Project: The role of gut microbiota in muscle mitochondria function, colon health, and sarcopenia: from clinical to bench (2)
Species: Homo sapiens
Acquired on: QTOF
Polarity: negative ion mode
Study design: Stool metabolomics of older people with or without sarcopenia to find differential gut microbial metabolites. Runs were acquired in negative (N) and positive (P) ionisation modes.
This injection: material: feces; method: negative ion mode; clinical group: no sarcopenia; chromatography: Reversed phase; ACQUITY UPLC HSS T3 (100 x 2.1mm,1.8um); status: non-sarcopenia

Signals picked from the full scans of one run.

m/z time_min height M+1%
425.948 4.20 1.9e3 -
221.118 4.20 1.6e3 -
231.123 4.20 1.6e3 -
301.144 4.22 2.6e3 25
101.061 4.27 4.4e4 4
315.123 4.28 2.7e4 13
378.119 4.28 3.2e3 17
635.307 4.31 1.9e3 31
165.072 4.33 1.8e4 9
121.082 4.33 1.4e4 9
295.154 4.34 2.2e3 -
425.949 4.38 2.7e3 18
389.972 4.38 1.8e3 19
157.087 4.38 1.8e3 -
265.108 4.39 3.1e4 11
235.000 4.41 1.9e4 10
278.990 4.41 1.7e4 10
245.139 4.41 7.1e3 11
174.997 4.41 4.5e3 10
150.002 4.41 1.8e3 -
187.098 4.42 2.9e4 7
125.097 4.42 2.3e3 -
295.154 4.43 4.7e3 16
394.150 4.43 3.0e3 21
331.154 4.44 4.0e3 17
337.176 4.44 2.8e3 15
261.161 4.44 2.6e3 19
381.191 4.48 9.9e3 17
235.139 4.49 4.8e3 14
229.108 4.49 1.7e3 -
269.045 4.50 2.1e3 20
379.139 4.52 2.8e3 20
261.161 4.53 2.1e3 -
337.176 4.53 1.7e3 -
197.808 4.54 7.8e3 -
219.846 4.54 5.3e3 -
301.071 4.56 2.1e3 21
389.123 4.57 2.5e3 25
385.092 4.59 6.7e3 19
453.144 4.60 5.8e3 29
293.139 4.60 5.7e3 16
159.102 4.60 5.0e3 -
271.191 4.60 2.0e3 -
220.022 4.60 1.6e3 -
297.883 4.60 1.6e3 -
91.056 4.61 1.3e5 4
345.134 4.61 7.1e3 16
135.045 4.61 4.3e3 11
317.150 4.61 3.6e3 15
293.079 4.61 2.9e3 23
365.196 4.63 8.8e3 17
245.139 4.63 2.3e3 -
428.192 4.63 7.8e3 19
401.173 4.63 3.6e3 20
257.819 4.64 4.0e3 -
387.108 4.65 6.0e3 18
199.805 4.65 4.0e3 -
339.155 4.65 2.2e3 16
195.811 4.66 7.1e3 -
255.822 4.66 3.8e3 -
389.123 4.68 7.2e3 19
297.097 4.69 3.3e3 -
347.149 4.69 1.8e3 22
283.118 4.72 8.7e3 14
593.334 4.73 2.0e5 29
656.329 4.73 2.3e4 24
243.124 4.73 1.8e4 10
691.300 4.73 5.6e3 33
591.317 4.73 3.7e3 39
629.309 4.73 3.4e3 33
549.343 4.73 2.0e3 32
199.098 4.74 5.6e3 12
155.108 4.74 2.2e3 -
317.150 4.74 1.7e3 22
623.343 4.77 3.0e3 35
493.244 4.78 4.7e4 19
556.239 4.78 7.2e3 21
591.211 4.78 1.7e3 32
319.166 4.80 2.6e4 13
495.257 4.80 4.8e3 23
382.161 4.80 4.3e3 21
453.144 4.80 1.6e3 32
468.114 4.81 5.6e3 18
405.118 4.81 2.0e3 28
259.182 4.81 1.7e3 26
349.129 4.82 1.8e3 -
349.084 4.84 1.9e3 -
376.103 4.85 8.0e3 19
347.149 4.85 3.0e3 18
363.144 4.86 8.2e3 16
313.108 4.86 3.9e3 18
451.128 4.88 2.9e3 -
491.227 4.90 1.8e3 37
297.133 4.92 3.2e3 15
437.150 4.93 1.0e5 16
500.144 4.93 1.6e4 17
385.092 4.95 5.4e4 14
448.087 4.96 6.7e3 23
253.050 4.96 2.3e3 20
201.113 4.98 6.6e3 10
351.217 4.98 8.8e3 20
451.128 4.98 8.3e3 24
414.212 4.98 1.8e3 25
227.035 5.01 3.1e4 10
160.842 5.01 5.1e3 -
387.876 5.01 3.3e3 14
255.065 5.01 3.2e3 16
226.027 5.01 2.0e3 -
272.020 5.02 1.6e3 -
162.839 5.03 4.5e3 -
387.108 5.05 1.0e5 15
450.103 5.05 6.2e3 19
511.972 5.06 2.0e3 25
193.087 5.08 3.6e3 -
313.108 5.12 9.1e3 15
419.134 5.12 1.5e3 -
376.103 5.12 9.8e3 16
349.084 5.12 2.5e3 24
358.092 5.12 1.8e3 -
305.081 5.15 2.8e4 7
351.180 5.15 3.0e3 20
115.077 5.18 3.2e3 -
395.209 5.18 1.6e3 -
219.845 5.19 5.2e3 -
213.092 5.20 2.2e3 -
377.123 5.21 4.2e3 18
365.196 5.24 3.7e4 15
385.092 5.24 3.3e4 13
428.191 5.24 3.6e3 24
401.173 5.24 3.1e3 22
526.037 5.24 1.6e3 -
323.186 5.26 2.8e3 17
347.150 5.26 2.0e3 -
387.108 5.31 3.7e4 15
393.194 5.32 4.5e3 -
115.077 5.32 1.7e3 -
234.038 5.34 1.7e3 -
149.061 5.35 3.0e5 5
231.063 5.35 1.9e3 -
479.264 5.36 1.9e4 23
542.259 5.36 2.8e3 33
515.240 5.36 1.8e3 28
489.321 5.37 1.6e3 33
273.077 5.37 3.8e3 16
173.118 5.39 6.4e3 9
345.134 5.39 2.4e3 24
171.103 5.41 2.1e3 -
343.212 5.42 6.6e3 15
407.279 5.42 1.6e3 29
251.128 5.47 2.6e3 18
285.113 5.50 5.0e3 15
373.092 5.50 4.0e3 21
437.150 5.51 1.7e5 17
500.145 5.51 4.6e4 17
875.304 5.51 4.8e3 41
551.141 5.52 2.0e3 30
535.117 5.52 1.8e3 26
387.201 5.52 1.8e3 21
522.126 5.52 1.6e3 36
221.843 5.56 3.1e3 -
255.822 5.57 4.2e3 -
369.173 5.57 2.1e3 20
257.819 5.58 4.2e3 -
195.811 5.62 7.1e3 -
215.129 5.62 3.1e3 12
345.228 5.64 1.7e4 14
288.087 5.65 2.4e4 11
243.103 5.65 1.5e4 13
515.227 5.65 9.7e3 24
491.183 5.65 4.9e3 23
518.202 5.65 4.4e3 25
451.128 5.65 2.3e3 26
405.940 5.65 1.6e3 -
385.092 5.66 4.5e4 14
448.087 5.66 5.6e3 23
403.269 5.66 3.3e3 22
371.149 5.70 2.8e3 24
197.808 5.71 8.3e3 -
204.100 5.74 2.5e4 10
387.108 5.75 2.7e4 15
450.103 5.75 2.5e3 -
227.129 5.77 1.5e4 10
242.176 5.80 4.9e3 12
301.071 5.81 7.9e3 15
371.149 5.81 3.8e3 24
360.109 5.85 4.6e4 14
297.113 5.85 3.3e4 13
333.090 5.85 1.4e4 15
411.105 5.85 4.3e3 17
457.953 5.85 2.2e3 26
199.805 5.86 4.0e3 -
407.279 5.86 3.7e3 25
409.189 5.86 1.5e3 20
299.056 5.89 1.8e3 18
451.128 5.97 1.2e4 19
301.201 5.98 4.2e3 17
185.118 6.02 2.0e3 -
354.009 6.05 2.3e3 -
229.145 6.06 8.9e4 8
211.134 6.06 3.3e3 13
